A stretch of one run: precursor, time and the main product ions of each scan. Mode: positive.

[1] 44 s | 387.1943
strong (>30%): 175.0162 331.1320 387.1946
medium (5-30%): 231.0785 275.0697
weak (<5%): 227.0495

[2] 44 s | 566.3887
strong (>30%): 566.3908
medium (5-30%): 195.0355 329.0052 371.0516 372.0578
weak (<5%): 103.0435 116.9704 133.0846 147.0668 181.0297 196.0396 249.0973 312.0033 318.2969 330.0098 354.0497 371.0668 372.0820 372.2782 520.3057 549.3433 562.1091

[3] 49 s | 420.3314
strong (>30%): 195.1242 420.3310
medium (5-30%): 89.0651 135.1156 151.0970 153.1260 191.1787 226.2189 402.2958
weak (<5%): 95.0886 107.0906 119.0895 121.1006 133.0859 135.1305 253.2177 313.0051 342.1838 343.1967 360.2073 385.2892 388.2409

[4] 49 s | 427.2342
strong (>30%): 427.2381
medium (5-30%): 59.0639 195.0313
weak (<5%): 69.0868 190.1608

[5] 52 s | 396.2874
strong (>30%): 360.3117 396.2894
medium (5-30%): 85.0305 149.0230
weak (<5%): 69.0742 88.0739 101.0609 119.0778 144.1007 215.1262 261.1509 295.1946 336.2277 336.2724 336.2931 337.2058 358.2973 360.2638 379.2132 379.2350 379.2683 387.7869

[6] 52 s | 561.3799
strong (>30%): 561.3828
medium (5-30%): 133.0868 233.1934 267.1714 277.2125 496.8040 552.8695
weak (<5%): 87.0464 89.0622 147.0815 149.0982 165.0958 177.1133 195.0350 199.1257 211.1377 213.1147 221.1385 265.1671 309.1919 474.8082 544.3475

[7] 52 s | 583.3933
strong (>30%): 583.3951
medium (5-30%): 133.0869 195.0354 371.0563 389.0634 574.8803
weak (<5%): 57.0720 89.0619 116.9688 121.0690 165.0918 177.1122 193.1191 221.1394 233.1901 277.2169 310.9970 329.0045 345.7420 518.8160 565.0941 581.5530

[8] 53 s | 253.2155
strong (>30%): 59.0638 116.9687 195.0355
medium (5-30%): 134.9787
weak (<5%): 88.9387 114.9537 141.0915 152.9905 235.1622 253.2156

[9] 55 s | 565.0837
strong (>30%): 371.0546
medium (5-30%): 195.0358 310.9955 329.0073 565.0874
weak (<5%): 116.9669 268.9483 353.0511

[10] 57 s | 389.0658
strong (>30%): 116.9684 195.0359
medium (5-30%): 371.0536
weak (<5%): 134.9785 152.9905 389.0673

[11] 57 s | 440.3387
strong (>30%): 440.3376
medium (5-30%): 85.0320 180.9854 311.1181 339.2248 355.1194 423.2394
weak (<5%): 57.0725 59.0592 71.0865 99.0112 173.1521 198.9894 198.9964 239.1321 321.2145 338.9814 357.2358 360.3138 423.3149 423.3338

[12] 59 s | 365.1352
strong (>30%): 365.1349
weak (<5%): 58.0737 103.0952 121.1032 195.0392 243.1060 256.9630

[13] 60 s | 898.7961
strong (>30%): 601.5198 898.7884
medium (5-30%): 362.3253 599.5026 881.7684
weak (<5%): 163.1488 263.2349 265.2539 600.5081 601.4871 601.5512 603.5386 687.6072 838.5615 863.7324 881.7469 881.8100

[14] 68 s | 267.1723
strong (>30%): 98.9857
medium (5-30%): 155.0474 211.1103 267.1726
weak (<5%): 80.9772

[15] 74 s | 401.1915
strong (>30%): 401.1918
medium (5-30%): 165.0905 271.1525 272.1565 289.0690 301.1391 341.0939 384.2837
weak (<5%): 57.0757 89.0607 121.0643 122.0647 133.0855 199.0726 228.0957 271.1703 299.1632 301.1734 328.6562 340.0591 384.2697 384.3032

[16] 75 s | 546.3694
strong (>30%): 184.0731 185.0767
medium (5-30%): 186.0790 528.3309
weak (<5%): 125.0002 528.3557 544.6273

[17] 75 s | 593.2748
strong (>30%): 195.0359
medium (5-30%): 116.9677 399.2502 399.2660 532.9229
weak (<5%): 134.9804

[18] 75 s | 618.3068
strong (>30%): 618.3082
medium (5-30%): 319.1954 424.3422 502.2639 558.2848
weak (<5%): 104.1086 162.9496 195.0390 230.2471 236.9877 278.0444 282.0438 319.2195 424.2896 439.1941 443.1943 455.1858 455.2115 479.1807 499.2059 616.3491 616.3701

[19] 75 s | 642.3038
strong (>30%): 642.3100
medium (5-30%): 343.1975 475.2530 523.2144 526.2601 582.2872
weak (<5%): 104.1063 135.0797 162.9452 191.1061 296.0592 448.3402 463.1870 479.1887 566.0801 582.2661 582.3316

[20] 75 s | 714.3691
strong (>30%): 520.3372
medium (5-30%): 184.0730 714.3650
weak (<5%): 502.3443

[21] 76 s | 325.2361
strong (>30%): 176.1076 293.2133 307.2613
medium (5-30%): 67.0568 69.0730 135.1175 197.1530 223.1697 224.1243 242.9834 275.2030 307.2316 307.2750
weak (<5%): 57.0695 59.0639 109.1009 176.1334 265.2147

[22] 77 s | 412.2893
strong (>30%): 150.0587 217.0177 218.0217 364.2929 412.2848
medium (5-30%): 104.0534 133.0307 150.0280 218.0367 232.9893 293.0082
weak (<5%): 93.0685 102.0560 364.2681

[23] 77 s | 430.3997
strong (>30%): 59.0634 415.2359 430.4022
medium (5-30%): 85.0366 163.0950 195.0365 236.1342 371.2718 413.3205 413.9373
weak (<5%): 359.2964

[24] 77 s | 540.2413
strong (>30%): 479.1875 540.2422
medium (5-30%): 343.1945 497.2001
weak (<5%): 136.9322 192.9580

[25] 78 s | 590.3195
strong (>30%): 396.3174 531.2518 590.3276
medium (5-30%): 104.1081 395.3150 531.2243 573.4021
weak (<5%): 396.0771 505.3179 520.7689 555.3352 572.1901

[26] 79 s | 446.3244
strong (>30%): 182.0809 446.3272
medium (5-30%): 123.0414 136.0773 147.0420 165.0552 183.0433 387.2588 428.3340 430.1006
weak (<5%): 69.0700 125.1126 217.0204 252.1707 428.3179

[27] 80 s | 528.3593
strong (>30%): 387.2885 528.3630
medium (5-30%): 456.3256
weak (<5%): 117.0707 119.0840 123.1348 129.0666 189.1605 339.2868 487.0252

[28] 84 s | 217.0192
strong (>30%): 217.0179
weak (<5%): 98.9774 155.0736 173.0759 180.9798

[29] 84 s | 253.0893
strong (>30%): 59.0639 116.9682 195.0359
medium (5-30%): 134.9788 253.0878
weak (<5%): 114.9528 152.9891

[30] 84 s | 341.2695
strong (>30%): 295.2300
medium (5-30%): 55.0602 59.0638 67.0587 102.0947 125.0924 141.1286 152.0652 153.0182 165.0195 228.0879 277.2180
weak (<5%): 56.9769 69.0719 241.1960 281.1427

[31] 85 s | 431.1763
strong (>30%): 195.0365 237.0816 431.1731
medium (5-30%): 116.9680 215.1463 223.0526 319.0515 375.1119
weak (<5%): 83.0597 134.9773 141.0739 147.1159 193.0448 237.1454 243.0175 271.2108 279.1111 297.1217 335.1759

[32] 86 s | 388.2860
strong (>30%): 150.0583 388.2887
medium (5-30%): 104.0563 133.0325 255.2368 267.1649 268.1674 269.2503 294.2816 340.2862 370.2781 371.3238
weak (<5%): 56.0530 61.0154 129.0531 195.0340 267.1832 304.2830 328.2165 340.3074 353.3052 371.2334

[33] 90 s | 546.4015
strong (>30%): 184.0728 529.3726 546.3969
medium (5-30%): 104.1076 133.0848 247.2051 291.2328 403.2337 528.3435
weak (<5%): 89.0610 121.0640 124.9995 165.0915 177.1116 209.1172 258.1107 317.1800 318.1831 318.2072 335.2585 363.2915 425.1473

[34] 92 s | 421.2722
strong (>30%): 155.0116 183.0415 403.2787
medium (5-30%): 98.9848 186.0819 195.0346 210.1423 256.9952 295.1926 301.1971 400.7278 404.2601 404.2730
weak (<5%): 149.0195 185.0842 260.1596 300.9902 318.2806 320.1802 338.1542 372.7465 386.2717

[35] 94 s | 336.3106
strong (>30%): 151.0969 319.2845
medium (5-30%): 57.0736 85.1026 89.0621 336.3092
weak (<5%): 71.0882 107.0715 133.0848 318.2975

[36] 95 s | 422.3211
strong (>30%): 363.2503 404.2752 422.3274
medium (5-30%): 149.0258 155.0091 321.1774 377.2573 387.2405 405.2427
weak (<5%): 147.0651 183.0384 195.0403 251.1049 251.1430 293.1524 339.2413 387.2560

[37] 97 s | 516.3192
strong (>30%): 184.0733 516.3167
medium (5-30%): 104.1082 124.9999 166.0619 313.2732 475.2380 478.3301 479.2487 480.3245 486.7803
weak (<5%): 86.0975 162.9449 162.9505 186.7971 419.2655 455.2176 475.1873 478.2502 479.3568 480.2683 480.3461

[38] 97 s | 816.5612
strong (>30%): 799.5347 816.5602
medium (5-30%): 239.1492 461.2870 561.3916 605.4146
weak (<5%): 89.0639 133.0856 184.0749 213.1158 267.1725 283.1754 435.2494 496.3423 505.3224 797.0186 799.5829

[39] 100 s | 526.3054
strong (>30%): 104.1080 184.0723 185.0792 467.2531
medium (5-30%): 57.0826 124.9983 133.0856 162.9512 166.0625 186.0794 203.0108 264.8935 332.2179 332.2770 341.2959 419.1955 444.2035 459.2519 466.1336 483.2484 509.2190 509.4089

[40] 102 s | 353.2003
strong (>30%): 293.1790
medium (5-30%): 148.8900 232.9827 293.0048 311.1877 353.1970
weak (<5%): 127.0862 146.8738 195.0353 250.9970 270.1527 311.0138

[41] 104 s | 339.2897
strong (>30%): 256.9653 339.2903
medium (5-30%): 83.0888 98.9774 114.9628 158.9948 274.9655 322.2770
weak (<5%): 95.0890 96.0852 127.0885 147.0785 171.0283 195.0384 197.0891 219.2057 238.1242 238.1574 279.0193 293.2291 321.2095 321.2734

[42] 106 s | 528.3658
strong (>30%): 469.2912 528.3647
medium (5-30%): 104.1084 339.2893 387.2913 425.2625 487.2071
weak (<5%): 86.0985 161.0190 195.0396 232.9847 334.2404 345.2995 427.0188 431.1902 478.3402 498.7874 504.3448 510.3029 526.6942

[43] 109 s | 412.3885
strong (>30%): 59.0636 217.0167 218.0232
medium (5-30%): 84.0818 150.0355 219.1424 260.1534 344.2073 352.1920 395.3952
weak (<5%): 85.0867 377.3089 395.3242

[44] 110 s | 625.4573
strong (>30%): 625.4579
medium (5-30%): 104.1084 184.0742 343.1967 344.1989 345.2043
weak (<5%): 185.0769 195.1212 327.2214 344.2348 361.0853 363.2181 440.3420 541.3339 541.3719 590.3479 607.3422 608.4073 608.4247 616.3820 616.9119

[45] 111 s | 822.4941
strong (>30%): 457.2042 518.2563
medium (5-30%): 104.1087 459.2190 475.2132 761.4442
weak (<5%): 343.1953 415.1953 763.4686 819.9081

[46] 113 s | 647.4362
strong (>30%): 184.0730 343.1976 453.2957
medium (5-30%): 267.1713 319.2071 342.1175 442.3004 535.2825 587.2879 588.3563
weak (<5%): 104.1007 162.9477 185.0867 195.1207 470.2440 499.3508 506.3605 587.2996 588.3051 588.3352 631.6997

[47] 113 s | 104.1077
strong (>30%): 60.0834 104.1088
medium (5-30%): 58.0681
weak (<5%): 57.8929 59.0744 86.0999

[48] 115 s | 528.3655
strong (>30%): 469.2922 528.3650
medium (5-30%): 104.1062 339.2918 425.2692
weak (<5%): 86.0997 161.0195 319.1957 321.2112 334.1692 345.2999 367.2849 427.0145 427.0330 451.2796 487.1671 505.3039 510.3487

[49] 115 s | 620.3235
strong (>30%): 620.3242
medium (5-30%): 184.0731 319.1943 457.2045 504.2781 560.3062
weak (<5%): 86.0941 104.1078 162.9426 319.2184 337.2104 445.2064 479.3438 485.1890 501.2407 560.2764 561.2864 561.3087 561.3337

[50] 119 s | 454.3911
strong (>30%): 409.3308 454.3892
medium (5-30%): 307.2253 433.7592
weak (<5%): 62.9898 71.0977 113.1349 120.1072 137.0605 151.0758 165.0878 165.1037 177.1022 251.1656 260.0681 260.2922 265.1749 275.2039 303.2309 321.2480 409.3655

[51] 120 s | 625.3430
strong (>30%): 217.0177 431.3136 625.3423
weak (<5%): 440.3519 607.3353

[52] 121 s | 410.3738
strong (>30%): 57.0739 59.0650 71.0887 151.0764 152.0793 163.0753 165.0914 166.0956 177.0912 178.0951 179.1080 191.1073 192.1098 266.1847 280.1996 294.2161 308.2311 322.2467 336.2643 369.2117 374.3136 392.3258

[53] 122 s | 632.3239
strong (>30%): 195.0363 438.2988 632.3275
medium (5-30%): 116.9693 570.1842 573.1663
weak (<5%): 184.0730 341.3057 420.2932 438.3276 473.2511 491.3560 572.1506 614.1418

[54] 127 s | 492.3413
strong (>30%): 380.1018 492.3420
medium (5-30%): 195.0347 323.0347 379.0943 431.2500 436.1625
weak (<5%): 72.0841 86.0973 119.0142 129.0091 147.0162 147.0265 163.0204 284.2971 321.0267 377.0868 379.1220 390.9630

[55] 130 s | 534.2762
strong (>30%): 433.1537 534.2767
medium (5-30%): 244.9953 377.0908
weak (<5%): 147.0247 279.1112 321.0303 393.2983 431.7758 475.2678 490.1840 493.2213

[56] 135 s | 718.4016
strong (>30%): 184.0729 524.3731 718.4094
medium (5-30%): 657.2445 658.3994
weak (<5%): 506.3618 524.4357 524.8880 577.4054 617.4274 617.4557 660.3517

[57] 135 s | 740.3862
strong (>30%): 546.3526
medium (5-30%): 487.2802 699.4229 740.3757
weak (<5%): 146.9821 341.3069 484.1258

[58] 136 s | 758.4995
strong (>30%): 441.2066 502.2620 758.4978
medium (5-30%): 459.2224
weak (<5%): 184.0724 500.6560 575.4122 697.3943 698.2196 698.2941 698.3803 699.4035

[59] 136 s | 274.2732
strong (>30%): 88.0784 149.0946 201.1943 233.0155
medium (5-30%): 129.0698 173.0812

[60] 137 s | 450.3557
strong (>30%): 391.2818 450.3568
medium (5-30%): 295.1954
weak (<5%): 195.0369 313.2126 388.9770 432.3097

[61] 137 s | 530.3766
strong (>30%): 471.2983 489.2236 530.3780
medium (5-30%): 232.9827 341.3064
weak (<5%): 104.1080 148.8894 161.0169 250.9933 347.3098 387.1198 427.2797 507.2289

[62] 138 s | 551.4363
strong (>30%): 295.1971 487.2793 551.4370
medium (5-30%): 184.0752 185.0737 295.2307 313.2001 341.3055 487.3123 490.2344 491.2285 491.2640
weak (<5%): 86.0950 104.1046 146.9815 232.9828 313.2169 430.2020 533.3019 533.4485

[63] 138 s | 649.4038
strong (>30%): 649.4053
medium (5-30%): 319.1934
weak (<5%): 184.0722 295.2020 393.0452 393.2271 455.2772 557.1392 557.1587 557.1819 608.3882 616.1797 632.3807 647.3706

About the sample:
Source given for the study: Homo sapiens/Rattus norvegicus
Run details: method: QTOF positive mode
Project: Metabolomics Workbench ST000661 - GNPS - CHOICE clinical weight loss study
